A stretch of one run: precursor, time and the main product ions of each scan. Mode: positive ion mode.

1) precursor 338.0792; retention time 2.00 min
TALL (> 30 %): [303.1257, 315.0588]
MEDIUM (10–30 %): [84.9622, 124.1140, 177.0001, 194.9864, 197.1276, 202.9751, 211.1458, 225.9970, 227.0099, 273.0814, 276.1286, 278.8752, 286.0070, 287.0739, 297.0486, 304.1291, 304.1839, 310.8777, 313.0880, 314.1095, 315.0959, 316.0608, 317.0499, 317.0913, 331.1161, 332.1217]

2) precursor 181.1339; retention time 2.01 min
TALL (> 30 %): [141.9581, 153.1375, 159.9694]
MEDIUM (10–30 %): [90.9450, 100.9436, 106.9435, 110.0603, 122.9562, 123.0939, 127.1172, 130.9644, 131.9712, 133.0706, 148.9744, 155.0375, 177.9805, 181.1332]
SHORT (≤ 10 %): [88.9313, 97.9671, 108.9570, 112.0762, 119.9426, 125.0697, 133.9956, 138.0644, 147.0796, 155.1213, 156.0600]

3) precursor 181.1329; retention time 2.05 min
TALL (> 30 %): [159.9688, 181.1365]
MEDIUM (10–30 %): [89.0042, 109.0654, 113.0677, 113.9646, 135.0901, 138.0731, 141.9591, 148.9788, 154.1463, 157.9745, 165.1032, 166.0714, 177.9747]
SHORT (≤ 10 %): [74.9509, 97.9709, 102.9472, 112.0734, 115.9511, 122.0811, 136.0764, 146.0595, 152.0891, 153.1377, 156.1237, 175.0755, 177.0780]

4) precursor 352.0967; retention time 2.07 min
TALL (> 30 %): [329.0771]
MEDIUM (10–30 %): [156.9837, 168.1454, 177.0057, 190.0141, 197.0049, 212.1294, 241.0281, 243.0090, 245.0054, 283.0690, 311.0652, 313.1586]
SHORT (≤ 10 %): [131.0295, 134.0608, 139.0927, 147.0985, 193.0281, 200.9640, 210.0065, 211.1476, 224.9956, 227.0085, 280.9905, 289.1081, 299.0557, 301.0910, 332.1538]

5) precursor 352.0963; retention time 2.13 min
TALL (> 30 %): [329.0818]
MEDIUM (10–30 %): [140.9993, 169.1476, 172.9519, 188.9804, 212.9952, 229.0457, 241.0002, 243.0050, 247.1067, 285.0954, 311.0691, 327.0746, 330.0749, 331.0796, 331.1171, 337.2036]
SHORT (≤ 10 %): [139.9796, 140.1417, 152.0535, 160.0073, 180.9735, 253.0277, 255.0759, 273.8467, 287.0527, 305.0984, 313.0444]

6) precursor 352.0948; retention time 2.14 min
TALL (> 30 %): [329.0804]
MEDIUM (10–30 %): [126.0524, 148.0692, 153.0624, 158.0930, 160.0094, 184.9924, 187.0144, 228.9844, 229.0257, 275.0165, 281.0570, 283.0765, 284.0736, 285.0898, 285.6864, 289.0563, 303.0760, 309.0776]
SHORT (≤ 10 %): [90.9449, 149.9643, 155.0029, 157.0469, 165.9476, 169.1553, 283.0297, 285.0571, 287.0397]

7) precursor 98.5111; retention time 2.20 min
TALL (> 30 %): [87.0028, 96.0082]
MEDIUM (10–30 %): [86.0064]
SHORT (≤ 10 %): [82.9759]

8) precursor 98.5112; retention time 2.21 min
TALL (> 30 %): [87.0033, 96.0077]
MEDIUM (10–30 %): [96.1116]
SHORT (≤ 10 %): [78.9987, 90.9473, 97.0076]

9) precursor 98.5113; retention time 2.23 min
TALL (> 30 %): [87.0023, 96.0084]
MEDIUM (10–30 %): [78.0075]
SHORT (≤ 10 %): [87.9437]

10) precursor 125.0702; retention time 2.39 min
TALL (> 30 %): [125.0699]
MEDIUM (10–30 %): [84.9598, 108.0412]
SHORT (≤ 10 %): [80.0601, 97.0680, 98.0554, 106.9264, 114.0193]

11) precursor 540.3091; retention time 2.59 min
TALL (> 30 %): [200.1386, 201.1424, 215.1384]
MEDIUM (10–30 %): [86.0951, 131.0081, 155.1171, 160.0427, 167.1136, 183.1477, 199.1042, 216.1419, 228.1325, 246.9371, 273.0602, 305.0287, 305.6778, 308.2009, 347.0440, 382.2449, 391.2456, 417.7405, 424.2293, 497.1621, 502.5678, 537.2745, 537.3256]
SHORT (≤ 10 %): [169.0554, 213.0910]

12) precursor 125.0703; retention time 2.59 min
TALL (> 30 %): [125.0699]
MEDIUM (10–30 %): [84.9572]
SHORT (≤ 10 %): [96.0680, 97.0579, 102.9670, 109.0875]

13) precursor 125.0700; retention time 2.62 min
TALL (> 30 %): [125.0671]
MEDIUM (10–30 %): [84.9580, 95.0455, 97.0735, 102.9697]
SHORT (≤ 10 %): [84.0211, 107.0465, 107.9477, 113.9582, 116.9877]

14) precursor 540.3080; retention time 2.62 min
TALL (> 30 %): [200.1377, 215.1384]
MEDIUM (10–30 %): [86.0946, 155.1227, 183.1472, 197.0090, 228.1371, 303.1175, 308.2000, 316.1833, 319.0433, 361.0372, 417.7407, 507.4926]
SHORT (≤ 10 %): [98.0233, 195.0830, 261.0274, 285.0542, 289.1082, 305.0305, 309.0018, 312.1871, 346.7187, 356.2158, 409.2366, 464.8865, 497.1649, 498.1631]

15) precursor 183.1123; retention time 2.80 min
TALL (> 30 %): [141.9597, 159.9679, 183.1136]
MEDIUM (10–30 %): [80.0364, 87.0509, 90.9458, 110.0655, 113.9628, 117.9465, 123.0942, 129.9589, 131.9727, 132.9412, 140.0947, 142.9606, 155.1164, 160.0540, 161.0982, 177.9774, 179.1126]
SHORT (≤ 10 %): [105.0689, 112.1098, 130.0568, 136.9546, 138.0790, 138.9222, 159.0686, 160.9733]

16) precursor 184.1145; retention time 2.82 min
TALL (> 30 %): [159.9698, 161.0978]
MEDIUM (10–30 %): [79.0185, 86.0940, 90.9439, 99.9466, 107.9505, 113.9632, 121.0728, 122.0347, 122.0832, 124.0877, 125.0619, 126.0869, 127.1118, 131.9747, 140.0642, 141.9558, 155.1169, 162.1055, 163.1140, 165.1328, 169.0598, 179.1109, 184.1168]
SHORT (≤ 10 %): [84.0756, 94.0342, 133.9732]

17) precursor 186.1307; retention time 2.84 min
TALL (> 30 %): [75.0257, 86.0972, 111.1077, 112.0223, 139.0755, 140.1049, 157.1309, 159.0489, 161.0717, 162.1034, 163.1173, 170.0746, 173.0800, 181.1292]
MEDIUM (10–30 %): [81.0683, 82.0735, 89.0447, 97.9910, 112.1091, 119.9746, 127.0914, 129.0230, 131.9730, 137.0169, 145.9353, 175.0240, 180.0233, 184.0872]

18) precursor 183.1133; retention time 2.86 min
TALL (> 30 %): [159.9699, 183.1140]
MEDIUM (10–30 %): [86.0934, 112.9557, 141.9565, 169.0554, 177.9827]
SHORT (≤ 10 %): [76.9264, 85.0788, 106.9400, 114.0898, 118.9442, 121.0719, 122.0884, 123.0885, 135.0895, 136.0953, 139.0736, 139.1279, 147.0673, 154.1446, 155.1202, 157.1216, 158.9673, 161.0701, 174.9938, 177.0145, 178.0581]

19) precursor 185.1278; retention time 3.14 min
TALL (> 30 %): [162.0071, 165.1357, 173.0724, 185.1278]
MEDIUM (10–30 %): [81.0353, 84.9542, 93.0278, 101.9479, 110.9746, 112.1111, 113.9400, 114.9542, 117.9974, 124.1178, 126.0526, 126.8918, 135.0770, 140.1215, 144.9935, 145.1046, 146.9605, 148.9714, 157.1322, 159.0007, 169.1242, 179.1083, 181.9546, 182.0719]

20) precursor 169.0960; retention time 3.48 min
TALL (> 30 %): [169.0964]
MEDIUM (10–30 %): [88.9498, 98.0547, 130.9998, 141.0987, 151.1138, 166.0769]
SHORT (≤ 10 %): [84.9585, 109.0617, 126.0901, 126.9871, 131.0171, 148.0205]

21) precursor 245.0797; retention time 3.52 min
TALL (> 30 %): [120.0780, 154.0731, 245.0765]
MEDIUM (10–30 %): [86.0961, 98.0587, 99.9871, 104.0086, 106.9617, 124.0854, 132.0437, 135.0425, 139.0580, 151.0446, 158.0274, 184.1540, 197.0880, 205.1344, 217.1372, 230.0487]
SHORT (≤ 10 %): [183.0633]

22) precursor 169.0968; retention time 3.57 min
TALL (> 30 %): [169.0967]
MEDIUM (10–30 %): [84.9585, 102.9698, 110.0363, 130.0188, 143.1192, 145.9905, 167.0423]
SHORT (≤ 10 %): [99.9881, 125.1012, 133.9250, 141.0995]

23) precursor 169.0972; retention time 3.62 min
TALL (> 30 %): [154.0590, 169.0962]
MEDIUM (10–30 %): [84.9608, 125.9953, 126.1027, 135.0395, 136.0648, 139.1187, 144.9590, 151.0898, 163.0659, 166.0721]
SHORT (≤ 10 %): [88.9060, 111.0414, 125.0730, 141.1038, 144.0320, 145.0564, 154.0141]

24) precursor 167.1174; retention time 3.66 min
TALL (> 30 %): [84.9590, 167.1143]
MEDIUM (10–30 %): [84.0461, 102.9701, 109.9921, 116.0026, 122.0817, 124.0332, 125.9694, 125.9891, 126.0617, 131.0079, 143.9984, 145.0588, 153.0707, 155.0789, 163.0123]
SHORT (≤ 10 %): [108.0804, 123.0895, 128.1047, 136.0985, 139.1256, 149.0120]

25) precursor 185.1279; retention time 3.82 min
TALL (> 30 %): [185.1257]
MEDIUM (10–30 %): [86.0933, 95.0390, 101.9463, 126.0562, 140.1048, 142.9192, 144.9919, 157.1287, 157.1441, 166.0506, 166.1250, 170.0548, 173.0758]
SHORT (≤ 10 %): [92.9439, 114.9554, 115.0482, 123.9876, 133.9747, 137.9681, 139.0721, 161.0690, 165.1409, 166.1017, 166.9699]

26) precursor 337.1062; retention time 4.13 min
TALL (> 30 %): [337.1047]
MEDIUM (10–30 %): [331.1196]
SHORT (≤ 10 %): [85.1029, 91.0535, 102.9704, 109.0877, 111.1156, 179.0224, 213.9804, 215.0631, 226.0109, 235.0567, 249.1001, 253.0369, 254.2466, 258.0469, 268.8955, 293.8826, 296.0670, 299.0923, 300.6945, 304.1273, 306.0779, 313.0917, 314.8950, 321.3408, 322.0838, 333.4056]

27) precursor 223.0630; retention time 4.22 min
TALL (> 30 %): [84.0294, 159.9752, 209.0114, 223.0622]
MEDIUM (10–30 %): [75.0243, 86.0964, 120.9788, 128.9629, 139.9247, 151.0326, 163.0266, 170.0259, 180.0810, 180.9572, 181.9908, 198.9649, 199.9977, 204.1132, 207.0332, 208.0314, 210.0133]

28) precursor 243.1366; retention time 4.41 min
TALL (> 30 %): [120.0821, 243.1362]
MEDIUM (10–30 %): [98.0579, 197.1306, 233.0588]
SHORT (≤ 10 %): [121.0853, 153.0663, 154.0704, 165.0050, 175.0291, 197.0130, 198.1336, 201.9753, 202.8749, 207.0236, 225.1228, 237.0483]

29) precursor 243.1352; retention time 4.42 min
TALL (> 30 %): [243.1350]
MEDIUM (10–30 %): [120.0878]
SHORT (≤ 10 %): [85.0629, 98.0608, 109.0984, 130.0888, 154.0425, 154.0717, 167.0226, 169.1280, 181.1018, 182.0685, 197.9699, 200.1254, 204.9969, 226.0297, 227.0884]

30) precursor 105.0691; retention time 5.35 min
TALL (> 30 %): [105.0666]
MEDIUM (10–30 %): [81.0128]

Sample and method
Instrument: maXis 4G
Run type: blank
Dataset: AMG Bloom Attack
Repository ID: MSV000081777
